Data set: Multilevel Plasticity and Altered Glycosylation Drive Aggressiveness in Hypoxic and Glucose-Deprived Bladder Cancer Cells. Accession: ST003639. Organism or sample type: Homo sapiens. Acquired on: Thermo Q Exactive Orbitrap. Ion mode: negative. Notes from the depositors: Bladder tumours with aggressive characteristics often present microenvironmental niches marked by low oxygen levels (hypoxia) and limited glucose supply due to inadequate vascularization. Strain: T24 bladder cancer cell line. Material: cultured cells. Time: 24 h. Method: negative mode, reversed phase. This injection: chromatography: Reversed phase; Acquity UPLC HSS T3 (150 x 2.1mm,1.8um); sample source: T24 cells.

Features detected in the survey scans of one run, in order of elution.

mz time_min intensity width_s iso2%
152.0348 0.24 5.0e4 11 -
354.8686 0.26 9.0e4 35 -
489.8286 0.26 5.9e4 13 -
185.8781 0.26 5.8e4 13 -
238.9576 0.28 1.7e5 35 -
328.8371 0.28 7.9e4 35 -
464.8235 0.28 5.8e4 12 -
207.9413 0.28 5.6e4 17 -
370.8701 0.30 2.7e5 38 -
218.9640 0.30 8.5e4 37 -
424.8193 0.30 6.1e4 18 -
263.8667 0.30 6.0e4 17 -
358.9737 0.30 5.1e4 11 -
342.8252 0.33 1.3e5 36 -
396.8394 0.33 1.0e5 36 -
521.7755 0.33 8.4e4 36 -
190.9354 0.33 6.8e4 19 -
296.8523 0.33 6.6e4 20 -
309.8691 0.33 5.0e4 12 -
203.9368 0.35 1.2e5 41 -
341.8490 0.35 1.1e5 38 -
341.8190 0.35 7.2e4 24 -
308.8993 0.35 6.3e4 34 -
323.8590 0.37 8.9e4 39 -
90.0267 0.37 7.0e4 10 -
161.8842 0.37 6.1e4 28 -
212.9161 0.39 6.9e4 26 -
115.9199 0.39 5.5e4 14 -
129.0186 0.39 5.1e4 14 -
101.9509 0.43 1.5e5 39 -
196.9211 0.43 6.9e4 35 -
208.0981 0.43 6.5e4 12 -
277.9050 0.43 6.1e4 8 -
242.8767 0.43 6.1e4 34 -
502.7626 0.43 5.4e4 14 -
264.9148 0.43 5.3e4 12 -
230.8827 0.46 2.3e5 38 -
341.8668 0.46 1.3e5 39 -
295.8328 0.46 7.4e4 14 -
136.9317 0.46 6.4e4 22 -
256.8390 0.46 5.7e4 9 -
362.8759 0.46 5.3e4 14 -
454.8201 0.50 6.8e4 12 -
387.8427 0.50 6.3e4 9 -
169.9685 0.50 5.6e4 12 -
194.9053 0.52 3.3e5 40 -
252.8302 0.52 8.0e4 11 -
330.8165 0.52 7.7e4 33 -
151.9041 0.52 7.0e4 36 -
276.8587 0.52 6.6e4 14 -
226.9815 0.52 5.8e4 18 -
150.9204 0.52 5.6e4 16 -
288.8071 0.52 5.1e4 18 -
195.9062 0.54 6.2e5 42 -
240.9030 0.54 5.1e5 39 -
167.9727 0.54 4.8e5 38 -
222.9136 0.54 4.3e5 40 -
170.8838 0.54 3.5e5 40 -
155.8966 0.54 3.3e5 40 -
213.8833 0.54 2.7e5 39 -
215.8803 0.54 2.3e5 39 -
185.8656 0.54 2.2e5 40 -
195.8943 0.54 2.1e5 40 -
179.0030 0.54 1.2e5 36 -
188.8614 0.54 1.1e5 40 -
225.9093 0.54 1.0e5 34 -
243.9090 0.54 8.1e4 26 -
186.8642 0.54 6.9e4 25 -
148.9666 0.54 5.2e4 9 -
333.8962 0.54 5.1e4 8 -
104.9271 0.57 5.9e5 41 -
246.9658 0.57 5.6e5 7 -
218.9705 0.57 3.2e5 8 -
198.9365 0.57 1.5e5 42 -
196.9440 0.57 1.1e5 39 -
242.9085 0.57 8.1e4 33 -
174.9637 0.57 7.8e4 24 -
226.9134 0.57 7.6e4 24 -
316.8719 0.57 5.4e4 33 -
223.9123 0.59 4.7e5 38 -
154.9737 0.59 2.1e5 8 -
205.9235 0.59 1.5e5 42 -
162.9313 0.59 1.3e5 14 -
198.8898 0.59 1.3e5 40 -
135.9123 0.59 1.2e5 40 -
230.9644 0.59 9.2e4 35 -
436.8176 0.59 6.9e4 11 -
202.9612 0.59 6.5e4 11 -
170.9413 0.59 6.3e4 25 -
440.8164 0.59 4.9e4 9 -
161.9253 0.61 4.9e5 42 -
130.9915 0.61 4.3e5 39 -
174.9637 0.61 7.1e4 5 -
155.9091 0.61 6.6e4 8 -
185.8781 0.61 5.9e4 9 -
163.9410 0.63 5.5e5 41 -
303.9129 0.63 3.9e5 7 -
87.9243 0.63 3.6e5 42 -
125.8983 0.63 2.7e5 40 -
169.9071 0.63 2.1e5 18 -
